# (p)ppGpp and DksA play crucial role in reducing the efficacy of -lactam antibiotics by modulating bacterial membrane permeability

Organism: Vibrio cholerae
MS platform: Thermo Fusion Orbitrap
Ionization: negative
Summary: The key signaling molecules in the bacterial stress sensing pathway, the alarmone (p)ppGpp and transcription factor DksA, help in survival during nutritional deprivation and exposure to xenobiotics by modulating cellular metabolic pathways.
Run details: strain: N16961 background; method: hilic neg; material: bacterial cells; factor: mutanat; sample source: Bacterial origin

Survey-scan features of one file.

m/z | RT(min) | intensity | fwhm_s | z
844.9832 | 2.09 | 1.6e4 | 36 | -
837.2583 | 2.09 | 1.5e4 | 23 | -
643.6614 | 2.09 | 1.3e4 | 16 | -
117.0556 | 2.09 | 8.9e3 | 34 | -
102.0195 | 2.12 | 3.6e4 | 18 | -
129.0192 | 2.12 | 3.2e4 | 14 | -
98.0246 | 2.12 | 3.2e4 | 57 | -
159.0662 | 2.12 | 1.6e4 | 16 | -
112.9991 | 2.12 | 1.1e4 | 23 | -
842.2400 | 2.12 | 9.9e3 | 11 | -
129.0556 | 2.15 | 5.1e4 | 23 | -
128.0352 | 2.15 | 4.4e4 | 23 | -
412.2189 | 2.15 | 3.1e4 | 12 | -
142.0508 | 2.15 | 3.0e4 | 16 | -
88.0038 | 2.15 | 2.9e4 | 16 | -
112.9854 | 2.15 | 2.8e4 | 46 | -
158.0822 | 2.15 | 2.7e4 | 16 | -
112.0402 | 2.15 | 2.5e4 | 12 | -
100.0039 | 2.15 | 2.1e4 | 11 | -
144.0665 | 2.15 | 1.9e4 | 20 | -
173.0819 | 2.15 | 1.8e4 | 20 | -
127.0166 | 2.15 | 1.7e4 | 11 | -
130.9982 | 2.15 | 1.3e4 | 18 | -
171.0774 | 2.15 | 9.6e3 | 23 | -
159.1025 | 2.15 | 9.4e3 | 21 | -
264.0549 | 2.15 | 7.7e3 | 7 | -
172.0978 | 2.15 | 7.4e3 | 14 | -
96.0089 | 2.15 | 7.3e3 | 35 | -
339.2001 | 2.18 | 4.0e4 | 11 | -
115.0399 | 2.18 | 3.9e4 | 30 | -
424.2472 | 2.18 | 3.8e4 | 14 | -
171.1026 | 2.18 | 3.5e4 | 64 | -
143.0712 | 2.18 | 3.3e4 | 48 | -
245.0603 | 2.18 | 2.6e4 | 11 | -
166.9752 | 2.18 | 1.9e4 | 21 | -
265.1326 | 2.18 | 1.9e4 | 12 | -
215.0198 | 2.18 | 1.5e4 | 9 | -
131.0712 | 2.18 | 1.4e4 | 32 | -
185.1183 | 2.18 | 1.4e4 | 50 | -
201.1133 | 2.18 | 1.3e4 | 11 | -
162.0229 | 2.18 | 1.3e4 | 12 | -
145.0869 | 2.18 | 1.2e4 | 18 | -
297.2437 | 2.18 | 1.1e4 | 62 | -
185.0091 | 2.18 | 9.9e3 | 12 | -
185.0819 | 2.18 | 8.1e3 | 32 | -
150.0018 | 2.18 | 7.7e3 | 32 | -
113.0606 | 2.18 | 7.6e3 | 21 | -
524.1957 | 2.18 | 7.2e3 | 7 | -
265.1481 | 2.21 | 4.5e4 | 9 | -
132.8678 | 2.21 | 2.6e4 | 39 | -
186.9829 | 2.21 | 2.5e4 | 30 | -
329.1104 | 2.21 | 2.5e4 | 21 | -
186.8284 | 2.21 | 2.4e4 | 14 | -
297.1532 | 2.21 | 2.3e4 | 53 | -
115.9205 | 2.21 | 2.2e4 | 7 | -
122.0406 | 2.21 | 2.1e4 | 11 | -
262.0392 | 2.21 | 1.9e4 | 7 | -
199.0725 | 2.21 | 1.9e4 | 12 | -
122.0075 | 2.21 | 1.8e4 | 9 | -
177.0403 | 2.21 | 1.8e4 | 14 | -
329.1527 | 2.21 | 1.4e4 | 48 | -
166.9836 | 2.21 | 1.4e4 | 11 | -
316.0820 | 2.21 | 1.4e4 | 9 | -
158.8466 | 2.21 | 1.3e4 | 20 | -
300.1930 | 2.21 | 1.1e4 | 18 | -
134.8660 | 2.21 | 1.0e4 | 30 | -
116.9723 | 2.21 | 1.0e4 | 35 | -
130.9571 | 2.21 | 9.8e3 | 11 | -
125.0355 | 2.21 | 9.8e3 | 35 | -
134.9433 | 2.21 | 9.6e3 | 34 | -
156.0301 | 2.21 | 9.1e3 | 16 | -
213.1861 | 2.21 | 8.9e3 | 142 | -
292.0708 | 2.21 | 8.8e3 | 14 | -
325.0921 | 2.21 | 8.7e3 | 39 | -
153.0192 | 2.21 | 8.6e3 | 7 | -
83.0137 | 2.21 | 8.3e3 | 23 | -
156.0665 | 2.21 | 8.0e3 | 12 | -
173.1183 | 2.21 | 7.3e3 | 20 | -
330.6998 | 2.24 | 5.9e4 | 14 | -
257.0780 | 2.24 | 5.0e4 | 16 | -
316.7229 | 2.24 | 4.5e4 | 25 | -
408.6267 | 2.24 | 4.0e4 | 7 | -
406.6296 | 2.24 | 4.0e4 | 9 | -
336.6915 | 2.24 | 3.9e4 | 9 | -
96.9696 | 2.24 | 3.7e4 | 12 | -
482.5594 | 2.24 | 3.7e4 | 7 | -
318.7201 | 2.24 | 3.2e4 | 18 | -
374.0185 | 2.24 | 3.0e4 | 7 | -
480.5622 | 2.24 | 2.9e4 | 9 | -
484.5567 | 2.24 | 2.9e4 | 7 | -
314.7260 | 2.24 | 2.6e4 | 20 | -
166.8353 | 2.24 | 2.3e4 | 9 | -
242.7903 | 2.24 | 2.3e4 | 25 | -
122.0086 | 2.24 | 2.3e4 | 9 | -
556.4917 | 2.24 | 1.9e4 | 7 | -
168.8575 | 2.24 | 1.9e4 | 11 | -
558.4894 | 2.24 | 1.9e4 | 7 | -
410.6241 | 2.24 | 1.9e4 | 9 | -
404.6323 | 2.24 | 1.9e4 | 9 | -
166.8605 | 2.24 | 1.9e4 | 14 | -
434.0043 | 2.24 | 1.9e4 | 12 | -
392.6528 | 2.24 | 1.8e4 | 12 | -
464.5881 | 2.24 | 1.8e4 | 7 | -
554.4948 | 2.24 | 1.5e4 | 9 | -
262.7590 | 2.24 | 1.5e4 | 11 | -
119.9469 | 2.24 | 1.5e4 | 9 | -
466.5852 | 2.24 | 1.5e4 | 9 | -
390.6556 | 2.24 | 1.4e4 | 14 | -
468.5829 | 2.24 | 1.3e4 | 12 | -
117.9286 | 2.24 | 1.3e4 | 21 | -
320.7174 | 2.24 | 1.2e4 | 16 | -
94.0297 | 2.24 | 1.1e4 | 11 | -
338.6890 | 2.24 | 1.1e4 | 11 | -
478.5649 | 2.24 | 1.1e4 | 11 | -
486.5540 | 2.24 | 1.1e4 | 12 | -
160.8436 | 2.24 | 1.1e4 | 20 | -
540.5181 | 2.24 | 1.1e4 | 7 | -
161.8422 | 2.24 | 1.0e4 | 9 | -
186.0772 | 2.24 | 1.0e4 | 16 | -
542.5154 | 2.24 | 9.9e3 | 21 | -
247.0395 | 2.24 | 7.9e3 | 27 | -
72.9929 | 2.24 | 6.0e3 | 7 | -
138.8899 | 2.24 | 5.9e3 | 16 | -
78.0347 | 2.27 | 5.7e4 | 9 | -
110.9756 | 2.27 | 5.6e4 | 11 | -
199.8050 | 2.27 | 4.9e4 | 28 | -
302.8991 | 2.27 | 4.7e4 | 12 | -
197.9543 | 2.27 | 4.6e4 | 9 | -
282.8663 | 2.27 | 4.0e4 | 9 | -
284.8634 | 2.27 | 3.9e4 | 7 | -
153.8685 | 2.27 | 3.9e4 | 12 | -
179.9833 | 2.27 | 3.6e4 | 7 | -
205.9861 | 2.27 | 3.5e4 | 9 | -
123.0216 | 2.27 | 3.3e4 | 9 | -
80.9650 | 2.27 | 2.7e4 | 11 | -
137.8917 | 2.27 | 2.5e4 | 25 | -
268.9198 | 2.27 | 2.3e4 | 28 | -
221.9501 | 2.27 | 2.2e4 | 9 | -
155.8655 | 2.27 | 2.2e4 | 16 | -
204.0278 | 2.27 | 2.0e4 | 7 | -
306.8934 | 2.27 | 1.9e4 | 9 | -
187.0248 | 2.27 | 1.8e4 | 11 | -
244.9405 | 2.27 | 1.7e4 | 14 | -
286.9254 | 2.27 | 1.6e4 | 7 | -
240.7934 | 2.27 | 1.4e4 | 27 | -
288.9224 | 2.27 | 1.2e4 | 9 | -
98.9667 | 2.27 | 1.2e4 | 12 | -
171.0429 | 2.27 | 8.1e3 | 21 | -
199.1340 | 2.27 | 7.8e3 | 35 | -
114.9339 | 2.27 | 6.8e3 | 23 | -
304.8964 | 2.30 | 5.0e4 | 9 | -
322.8675 | 2.30 | 4.1e4 | 23 | -
296.0193 | 2.30 | 3.7e4 | 5 | -
355.0454 | 2.30 | 3.5e4 | 7 | -
266.9226 | 2.30 | 3.5e4 | 28 | -
132.9001 | 2.30 | 3.5e4 | 25 | -
286.8911 | 2.30 | 2.4e4 | 28 | -
181.0273 | 2.30 | 1.9e4 | 11 | -
344.0988 | 2.30 | 1.4e4 | 7 | -
246.9377 | 2.30 | 1.2e4 | 16 | -
372.2757 | 2.30 | 1.1e4 | 30 | -
376.2787 | 2.30 | 8.3e3 | 30 | -
324.8650 | 2.30 | 7.5e3 | 18 | -
123.9018 | 2.30 | 6.4e3 | 18 | -
125.0242 | 2.30 | 6.2e3 | 25 | -
391.0212 | 2.30 | 5.7e3 | 7 | -
193.8156 | 2.30 | 5.4e3 | 21 | -
217.0031 | 2.33 | 3.9e4 | 32 | -
218.9833 | 2.33 | 1.9e4 | 9 | -
134.8647 | 2.33 | 1.6e4 | 27 | -
170.0238 | 2.33 | 1.5e4 | 25 | -
99.0450 | 2.33 | 1.4e4 | 16 | -
150.9803 | 2.33 | 9.0e3 | 7 | -
394.8029 | 2.33 | 8.9e3 | 23 | -
243.0279 | 2.33 | 8.8e3 | 14 | -
391.2975 | 2.33 | 7.8e3 | 28 | -
184.0017 | 2.33 | 7.6e3 | 7 | -
434.0878 | 2.33 | 7.4e3 | 14 | -
137.0378 | 2.33 | 7.2e3 | 23 | -
130.9984 | 2.33 | 6.6e3 | 11 | -
389.1204 | 2.36 | 1.7e4 | 9 | -
112.9878 | 2.36 | 1.3e4 | 21 | -
135.0116 | 2.36 | 1.2e4 | 28 | -
232.9756 | 2.36 | 1.2e4 | 23 | -
201.0255 | 2.36 | 1.1e4 | 28 | -
201.8021 | 2.36 | 9.1e3 | 28 | -
213.8893 | 2.39 | 3.3e4 | 12 | -
430.1104 | 2.39 | 2.3e4 | 9 | -
215.8864 | 2.39 | 2.2e4 | 12 | -
234.9759 | 2.39 | 1.2e4 | 21 | -
142.0201 | 2.39 | 1.0e4 | 30 | -
127.0149 | 2.39 | 8.9e3 | 37 | -
158.9950 | 2.39 | 8.7e3 | 27 | -
279.0823 | 2.39 | 8.4e3 | 21 | -
137.0454 | 2.39 | 7.0e3 | 12 | -
103.0399 | 2.42 | 3.8e4 | 11 | -
189.0339 | 2.42 | 3.4e4 | 20 | -
187.0014 | 2.42 | 2.9e4 | 9 | -
125.0009 | 2.42 | 2.1e4 | 11 | -
227.1039 | 2.42 | 1.9e4 | 23 | -
